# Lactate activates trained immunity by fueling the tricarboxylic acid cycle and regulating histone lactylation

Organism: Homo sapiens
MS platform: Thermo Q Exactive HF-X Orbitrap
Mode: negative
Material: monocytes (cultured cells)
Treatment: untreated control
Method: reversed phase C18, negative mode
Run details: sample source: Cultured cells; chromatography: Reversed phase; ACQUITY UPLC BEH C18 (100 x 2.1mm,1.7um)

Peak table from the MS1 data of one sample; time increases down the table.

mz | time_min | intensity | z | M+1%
145.051 | 9.79 | 1.4e4 | - | -
119.035 | 9.80 | 3.7e4 | - | -
111.009 | 9.80 | 4.6e3 | - | -
117.020 | 9.82 | 3.3e4 | - | -
105.020 | 9.82 | 2.1e4 | 1 | 5
74.025 | 9.82 | 9.5e3 | - | -
88.041 | 9.82 | 3.3e4 | - | -
128.036 | 9.82 | 3.3e4 | - | -
91.004 | 9.82 | 4.6e3 | - | -
111.020 | 9.84 | 3.8e4 | - | -
145.051 | 9.84 | 1.6e4 | - | -
110.976 | 9.85 | 1.4e5 | - | -
119.035 | 9.85 | 3.9e4 | - | -
145.051 | 9.85 | 1.9e4 | - | -
157.012 | 9.85 | 6.5e3 | - | -
91.004 | 9.85 | 4.6e3 | - | -
134.048 | 9.86 | 1.3e4 | - | -
100.934 | 9.87 | 3.7e4 | - | -
87.009 | 9.87 | 3.1e4 | 1 | 5
135.032 | 9.87 | 6.6e3 | - | -
99.007 | 9.87 | 4.6e3 | - | -
75.009 | 9.87 | 1.1e5 | - | -
116.036 | 9.87 | 3.1e4 | - | -
147.030 | 9.87 | 1.2e4 | - | -
136.992 | 9.87 | 5.0e3 | - | -
128.036 | 9.88 | 3.5e4 | - | -
151.062 | 9.88 | 8.6e3 | - | -
72.993 | 9.88 | 1.1e4 | - | -
104.036 | 9.88 | 4.9e3 | - | -
105.020 | 9.89 | 2.2e4 | - | -
112.052 | 9.89 | 1.4e5 | - | -
119.035 | 9.89 | 4.1e4 | - | -
110.976 | 9.92 | 1.3e5 | - | -
118.041 | 9.92 | 8.0e3 | - | -
91.004 | 9.92 | 5.0e3 | - | -
75.009 | 9.93 | 1.0e5 | - | -
122.025 | 9.93 | 3.8e4 | - | -
102.957 | 9.93 | 2.2e4 | - | -
134.048 | 9.93 | 1.2e4 | 1 | 9
124.008 | 9.93 | 8.4e3 | - | -
129.976 | 9.93 | 6.9e3 | - | -
140.979 | 9.93 | 5.3e3 | - | -
84.991 | 9.93 | 4.6e3 | - | -
101.025 | 9.93 | 2.3e4 | - | -
104.954 | 9.93 | 7.4e3 | - | -
91.022 | 9.93 | 6.3e3 | - | -
96.960 | 9.94 | 6.4e4 | - | -
122.907 | 9.95 | 1.6e4 | - | -
134.867 | 9.95 | 5.1e3 | - | -
100.934 | 9.95 | 5.1e4 | - | -
115.921 | 9.95 | 4.8e4 | - | -
132.868 | 9.95 | 1.2e4 | - | -
126.905 | 9.95 | 7.9e3 | - | -
134.865 | 9.95 | 6.3e3 | - | -
116.921 | 9.95 | 5.7e3 | - | -
126.953 | 9.95 | 5.2e3 | - | -
130.945 | 9.96 | 3.5e4 | - | -
122.907 | 9.96 | 2.7e4 | - | -
154.934 | 9.96 | 2.0e4 | - | -
98.966 | 9.96 | 1.1e4 | - | -
96.970 | 9.96 | 8.0e3 | - | -
94.981 | 9.96 | 7.6e3 | - | -
101.934 | 9.96 | 5.6e3 | - | -
133.992 | 9.96 | 4.4e3 | - | -
115.921 | 9.97 | 4.7e4 | - | -
78.959 | 9.97 | 1.8e4 | - | -
144.924 | 9.97 | 6.8e3 | - | -
116.036 | 9.98 | 2.7e4 | - | -
75.009 | 9.99 | 9.4e4 | - | -
111.020 | 9.99 | 4.6e4 | - | -
128.036 | 9.99 | 3.8e4 | - | -
74.025 | 9.99 | 1.3e4 | - | -
151.062 | 9.99 | 8.9e3 | - | -
119.035 | 10.00 | 3.6e4 | - | -
145.051 | 10.00 | 1.6e4 | - | -
119.035 | 10.02 | 3.1e4 | - | -
135.032 | 10.02 | 6.7e3 | - | -
110.976 | 10.03 | 1.4e5 | - | -
98.965 | 10.03 | 5.4e3 | - | -
122.907 | 10.03 | 3.2e4 | - | -
145.051 | 10.03 | 1.5e4 | - | -
88.041 | 10.03 | 3.2e4 | - | -
142.051 | 10.03 | 2.8e4 | - | -
147.030 | 10.03 | 1.0e4 | - | -
122.907 | 10.06 | 7.8e4 | - | -
100.934 | 10.06 | 7.0e4 | - | -
110.985 | 10.06 | 6.9e4 | - | -
154.934 | 10.06 | 5.7e4 | - | -
96.970 | 10.06 | 4.6e4 | - | -
130.945 | 10.06 | 4.3e4 | - | -
125.001 | 10.06 | 4.3e4 | - | -
126.031 | 10.06 | 3.2e4 | - | -
98.956 | 10.06 | 1.2e4 | - | -
80.975 | 10.06 | 1.1e4 | - | -
99.009 | 10.06 | 8.9e3 | - | -
101.934 | 10.06 | 8.0e3 | - | -
135.032 | 10.06 | 7.9e3 | - | -
138.939 | 10.06 | 6.9e3 | - | -
85.030 | 10.06 | 6.7e3 | - | -
106.912 | 10.06 | 6.5e3 | - | -
78.959 | 10.06 | 7.0e4 | - | -
115.921 | 10.06 | 5.5e4 | - | -
128.036 | 10.06 | 5.0e4 | - | -
98.966 | 10.06 | 3.4e4 | - | -
94.991 | 10.06 | 2.6e4 | - | -
94.981 | 10.06 | 1.8e4 | - | -
133.015 | 10.06 | 1.1e4 | - | -
117.000 | 10.06 | 9.3e3 | - | -
152.987 | 10.06 | 8.8e3 | - | -
116.921 | 10.06 | 7.0e3 | - | -
138.971 | 10.06 | 7.0e3 | - | -
140.918 | 10.06 | 6.8e3 | - | -
80.917 | 10.06 | 6.1e3 | - | -
89.005 | 10.06 | 7.3e3 | - | -
149.010 | 10.06 | 6.8e3 | - | -
116.929 | 10.06 | 5.2e3 | - | -
139.017 | 10.07 | 1.1e4 | - | -
139.007 | 10.07 | 6.1e3 | - | -
146.046 | 10.07 | 5.1e3 | - | -
126.031 | 10.07 | 3.4e4 | 1 | 7
119.035 | 10.07 | 3.0e4 | - | -
78.959 | 10.08 | 4.7e4 | - | -
116.036 | 10.08 | 2.7e4 | - | -
101.025 | 10.08 | 2.2e4 | - | -
131.945 | 10.08 | 5.1e3 | - | -
114.990 | 10.09 | 4.7e3 | - | -
135.032 | 10.09 | 6.6e3 | - | -
112.052 | 10.11 | 1.5e5 | - | -
151.027 | 10.11 | 4.9e3 | - | -
103.004 | 10.13 | 1.8e4 | - | -
96.960 | 10.13 | 5.7e4 | - | -
121.030 | 10.14 | 2.5e4 | - | -
100.934 | 10.15 | 5.3e4 | - | -
111.020 | 10.15 | 3.8e4 | - | -
130.088 | 10.15 | 3.2e4 | - | -
127.015 | 10.17 | 2.8e4 | - | -
108.997 | 10.17 | 8.0e3 | - | -
91.004 | 10.17 | 4.8e3 | - | -
112.052 | 10.17 | 1.4e5 | - | -
75.009 | 10.17 | 1.0e5 | - | -
96.960 | 10.17 | 6.6e4 | - | -
111.020 | 10.17 | 4.1e4 | - | -
122.025 | 10.17 | 3.4e4 | - | -
145.051 | 10.17 | 1.5e4 | - | -
151.062 | 10.17 | 7.7e3 | - | -
114.990 | 10.18 | 5.7e3 | - | -
96.960 | 10.19 | 7.0e4 | - | -
130.051 | 10.19 | 2.4e4 | - | -
119.035 | 10.20 | 3.9e4 | - | -
130.088 | 10.20 | 2.6e4 | - | -
151.062 | 10.22 | 6.8e3 | - | -
114.990 | 10.23 | 4.9e3 | - | -
75.009 | 10.24 | 9.6e4 | - | -
129.020 | 10.24 | 2.1e4 | - | -
147.030 | 10.24 | 1.2e4 | - | -
134.048 | 10.24 | 1.2e4 | 1 | 8
151.062 | 10.24 | 9.3e3 | - | -
91.022 | 10.24 | 5.2e3 | - | -
112.999 | 10.24 | 5.1e3 | - | -
145.051 | 10.25 | 1.8e4 | - | -
135.032 | 10.25 | 8.0e3 | - | -
112.052 | 10.25 | 1.4e5 | - | -
124.008 | 10.25 | 1.7e4 | - | -
144.924 | 10.25 | 8.6e3 | - | -
134.865 | 10.25 | 6.9e3 | - | -
94.991 | 10.26 | 2.1e4 | - | -
98.966 | 10.26 | 1.7e4 | - | -
94.981 | 10.26 | 1.4e4 | - | -
80.917 | 10.26 | 5.5e3 | - | -
96.960 | 10.27 | 1.2e5 | - | -
128.036 | 10.27 | 5.1e4 | - | -
122.907 | 10.27 | 3.7e4 | - | -
78.959 | 10.27 | 2.5e4 | - | -
154.934 | 10.27 | 2.5e4 | - | -
133.015 | 10.27 | 9.7e3 | - | -
139.017 | 10.27 | 5.6e3 | - | -
100.934 | 10.27 | 7.5e4 | - | -
152.954 | 10.27 | 6.6e3 | - | -
78.919 | 10.27 | 5.8e3 | - | -
115.921 | 10.28 | 5.3e4 | - | -
152.987 | 10.28 | 7.1e3 | - | -
125.001 | 10.28 | 3.5e4 | - | -
106.912 | 10.28 | 7.5e3 | - | -
104.036 | 10.28 | 5.1e3 | - | -
134.867 | 10.29 | 4.5e3 | - | -
140.979 | 10.29 | 7.3e3 | - | -
88.004 | 10.29 | 6.0e3 | - | -
103.004 | 10.30 | 2.3e4 | - | -
117.020 | 10.31 | 2.9e4 | - | -
119.035 | 10.31 | 4.0e4 | - | -
116.036 | 10.31 | 2.9e4 | - | -
99.007 | 10.31 | 5.1e3 | - | -
72.993 | 10.32 | 1.1e4 | - | -
157.012 | 10.33 | 5.4e3 | - | -
111.020 | 10.33 | 3.7e4 | - | -
75.009 | 10.34 | 9.4e4 | - | -
119.035 | 10.34 | 3.4e4 | - | -
101.025 | 10.34 | 2.2e4 | - | -
145.051 | 10.34 | 1.9e4 | - | -
134.048 | 10.34 | 1.3e4 | - | -
112.052 | 10.34 | 1.4e5 | - | -
71.014 | 10.34 | 7.5e3 | - | -
84.991 | 10.34 | 4.9e3 | - | -
128.036 | 10.35 | 4.1e4 | - | -
132.868 | 10.35 | 1.2e4 | - | -
104.954 | 10.35 | 9.6e3 | - | -
129.976 | 10.35 | 8.2e3 | - | -
96.960 | 10.35 | 1.1e5 | - | -
122.907 | 10.35 | 3.2e4 | - | -
102.957 | 10.35 | 2.9e4 | - | -
94.991 | 10.36 | 2.1e4 | - | -
112.052 | 10.37 | 1.3e5 | - | -
94.981 | 10.37 | 1.7e4 | - | -
128.960 | 10.37 | 8.1e3 | - | -
100.934 | 10.38 | 6.6e4 | - | -
78.959 | 10.38 | 5.9e4 | - | -
128.036 | 10.38 | 4.4e4 | - | -
125.001 | 10.38 | 3.2e4 | - | -
98.956 | 10.38 | 1.2e4 | - | -
139.017 | 10.38 | 9.7e3 | - | -
117.000 | 10.38 | 7.8e3 | - | -
80.917 | 10.38 | 6.5e3 | - | -
133.992 | 10.38 | 5.6e3 | - | -
153.020 | 10.38 | 5.5e3 | - | -
80.965 | 10.38 | 4.6e3 | - | -
122.907 | 10.38 | 7.9e4 | - | -
154.934 | 10.38 | 5.0e4 | - | -
96.970 | 10.38 | 4.3e4 | - | -
98.966 | 10.38 | 3.5e4 | - | -
119.035 | 10.38 | 3.2e4 | - | -
133.015 | 10.38 | 1.1e4 | - | -
152.987 | 10.38 | 8.4e3 | - | -
138.971 | 10.38 | 8.2e3 | - | -
126.953 | 10.38 | 8.1e3 | - | -
140.918 | 10.38 | 8.1e3 | - | -
116.929 | 10.38 | 5.8e3 | - | -
138.939 | 10.38 | 5.2e3 | - | -
78.959 | 10.39 | 5.9e4 | - | -
126.905 | 10.39 | 1.3e4 | - | -
99.009 | 10.39 | 9.7e3 | - | -
149.010 | 10.39 | 8.2e3 | - | -
80.975 | 10.39 | 7.8e3 | - | -
145.015 | 10.39 | 5.4e3 | - | -
115.921 | 10.39 | 5.1e4 | - | -
115.004 | 10.39 | 9.4e3 | - | -
100.934 | 10.40 | 6.6e4 | - | -
128.036 | 10.40 | 5.1e4 | - | -
126.031 | 10.40 | 3.3e4 | - | -
130.088 | 10.40 | 3.1e4 | - | -
142.051 | 10.40 | 3.0e4 | - | -
135.032 | 10.40 | 8.2e3 | - | -
151.062 | 10.40 | 7.7e3 | - | -
85.030 | 10.40 | 7.2e3 | - | -
121.030 | 10.41 | 2.9e4 | - | -
91.004 | 10.41 | 5.0e3 | - | -
145.051 | 10.41 | 1.7e4 | - | -
115.921 | 10.42 | 4.2e4 | - | -
130.945 | 10.42 | 3.4e4 | - | -
145.051 | 10.44 | 1.9e4 | - | -
119.035 | 10.45 | 3.8e4 | - | -
117.020 | 10.45 | 3.2e4 | - | -
91.004 | 10.45 | 4.5e3 | - | -
101.025 | 10.45 | 2.2e4 | 1 | 7
112.052 | 10.46 | 1.4e5 | - | -
151.062 | 10.46 | 7.2e3 | - | -
119.035 | 10.46 | 4.2e4 | - | -
145.051 | 10.46 | 1.8e4 | - | -
127.015 | 10.47 | 3.1e4 | - | -
105.020 | 10.47 | 2.2e4 | 1 | 5
111.020 | 10.47 | 4.1e4 | - | -
147.067 | 10.47 | 5.3e3 | - | -
91.004 | 10.47 | 4.5e3 | - | -
75.009 | 10.49 | 1.1e5 | - | -
127.015 | 10.50 | 3.5e4 | - | -
126.031 | 10.50 | 2.9e4 | - | -
144.067 | 10.50 | 2.3e4 | - | -
133.051 | 10.50 | 7.0e3 | - | -
142.051 | 10.50 | 2.7e4 | - | -
130.051 | 10.50 | 2.2e4 | - | -
118.051 | 10.50 | 8.1e3 | - | -
126.031 | 10.51 | 3.3e4 | - | -
119.035 | 10.52 | 4.4e4 | - | -
110.976 | 10.52 | 1.3e5 | - | -
122.025 | 10.52 | 3.5e4 | - | -
142.051 | 10.52 | 2.8e4 | - | -
119.035 | 10.53 | 3.4e4 | - | -
102.957 | 10.53 | 2.9e4 | - | -
114.990 | 10.53 | 6.9e3 | - | -
96.960 | 10.53 | 6.9e4 | - | -
125.025 | 10.53 | 6.2e3 | - | -
91.004 | 10.54 | 5.1e3 | - | -
75.009 | 10.55 | 8.9e4 | - | -
115.921 | 10.55 | 3.5e4 | - | -
122.025 | 10.55 | 3.4e4 | - | -
114.990 | 10.55 | 8.9e3 | - | -
100.934 | 10.56 | 4.3e4 | - | -
112.984 | 10.57 | 1.1e4 | - | -
102.957 | 10.57 | 4.4e4 | - | -
96.960 | 10.58 | 8.0e4 | - | -
124.008 | 10.58 | 6.2e3 | - | -
135.032 | 10.58 | 6.2e3 | - | -
124.041 | 10.59 | 2.9e4 | - | -
112.052 | 10.60 | 1.4e5 | - | -
100.934 | 10.60 | 4.6e4 | - | -
102.957 | 10.61 | 5.0e4 | - | -
151.062 | 10.62 | 7.8e3 | - | -
115.921 | 10.62 | 3.9e4 | - | -
119.035 | 10.62 | 3.4e4 | - | -
116.072 | 10.62 | 2.7e4 | - | -
96.960 | 10.63 | 7.7e4 | - | -
100.934 | 10.63 | 4.3e4 | - | -
111.020 | 10.63 | 4.0e4 | - | -
136.992 | 10.63 | 6.0e3 | - | -
126.031 | 10.63 | 3.2e4 | - | -
147.030 | 10.64 | 1.1e4 | - | -
119.035 | 10.64 | 3.9e4 | - | -
145.051 | 10.64 | 2.0e4 | - | -
151.062 | 10.65 | 8.0e3 | - | -
135.032 | 10.66 | 5.7e3 | - | -
143.035 | 10.67 | 8.2e3 | - | -
100.934 | 10.68 | 4.4e4 | - | -
145.051 | 10.68 | 1.7e4 | - | -
127.040 | 10.68 | 4.7e3 | - | -
88.041 | 10.69 | 3.2e4 | - | -
100.934 | 10.70 | 4.1e4 | - | -
129.056 | 10.70 | 1.5e4 | - | -
96.960 | 10.70 | 8.0e4 | - | -
100.934 | 10.70 | 4.5e4 | - | -
126.031 | 10.70 | 3.1e4 | - | -
87.009 | 10.70 | 3.0e4 | 1 | 5
151.062 | 10.70 | 7.2e3 | - | -
143.035 | 10.72 | 8.6e3 | - | -
119.035 | 10.73 | 3.5e4 | - | -
151.062 | 10.73 | 5.7e3 | - | -
100.934 | 10.73 | 4.3e4 | - | -
127.015 | 10.73 | 3.3e4 | - | -
102.957 | 10.73 | 5.0e4 | - | -
129.020 | 10.73 | 1.7e4 | - | -
145.051 | 10.74 | 1.7e4 | - | -
122.025 | 10.75 | 3.6e4 | - | -
119.035 | 10.75 | 3.4e4 | - | -
112.052 | 10.76 | 1.4e5 | - | -
99.009 | 10.76 | 8.5e3 | - | -
151.062 | 10.76 | 8.0e3 | - | -
108.997 | 10.76 | 1.4e4 | - | -
157.012 | 10.77 | 1.8e4 | - | -
134.048 | 10.77 | 1.6e4 | 1 | 6
114.990 | 10.77 | 7.1e3 | - | -
99.009 | 10.78 | 7.4e3 | - | -
112.999 | 10.79 | 4.7e3 | - | -
99.007 | 10.79 | 1.7e4 | - | -
110.976 | 10.80 | 1.2e5 | - | -
118.041 | 10.80 | 8.4e3 | - | -
146.966 | 10.80 | 4.8e3 | - | -
102.957 | 10.81 | 5.7e4 | - | -
119.035 | 10.81 | 3.5e4 | - | -
129.976 | 10.81 | 1.9e4 | - | -
151.062 | 10.81 | 8.0e3 | - | -
142.997 | 10.81 | 5.4e3 | - | -
92.928 | 10.81 | 5.2e3 | - | -
100.934 | 10.81 | 4.7e4 | - | -
116.036 | 10.82 | 3.1e4 | - | -
134.865 | 10.82 | 7.5e3 | - | -
115.921 | 10.83 | 4.1e4 | - | -
142.051 | 10.83 | 2.9e4 | - | -
129.020 | 10.83 | 2.3e4 | - | -
102.020 | 10.83 | 1.6e4 | - | -
147.030 | 10.83 | 1.0e4 | - | -
143.035 | 10.83 | 8.6e3 | - | -
104.036 | 10.83 | 6.0e3 | - | -
94.991 | 10.84 | 1.7e4 | - | -
140.979 | 10.84 | 6.4e3 | - | -
91.004 | 10.84 | 5.1e3 | - | -
134.867 | 10.84 | 5.0e3 | - | -
88.041 | 10.84 | 3.0e4 | - | -
103.004 | 10.84 | 1.8e4 | - | -
152.954 | 10.84 | 8.9e3 | - | -
126.953 | 10.84 | 7.7e3 | - | -
135.032 | 10.84 | 7.6e3 | - | -
80.917 | 10.84 | 7.1e3 | - | -
98.956 | 10.84 | 7.0e3 | - | -
78.919 | 10.84 | 6.4e3 | - | -
115.004 | 10.84 | 8.4e3 | - | -
133.992 | 10.84 | 6.6e3 | - | -
106.912 | 10.84 | 5.8e3 | - | -
100.934 | 10.85 | 5.5e4 | - | -
128.036 | 10.85 | 4.6e4 | - | -
116.921 | 10.85 | 5.2e3 | - | -
96.960 | 10.85 | 1.3e5 | - | -
130.945 | 10.85 | 3.4e4 | - | -
125.001 | 10.85 | 3.3e4 | 1 | 4
154.934 | 10.85 | 2.4e4 | - | -
94.991 | 10.85 | 2.1e4 | - | -
124.008 | 10.85 | 1.6e4 | - | -
132.868 | 10.85 | 1.3e4 | - | -
152.987 | 10.85 | 6.6e3 | - | -
122.907 | 10.86 | 3.7e4 | - | -
78.959 | 10.86 | 2.0e4 | - | -
126.905 | 10.86 | 1.6e4 | - | -
94.981 | 10.86 | 1.2e4 | - | -
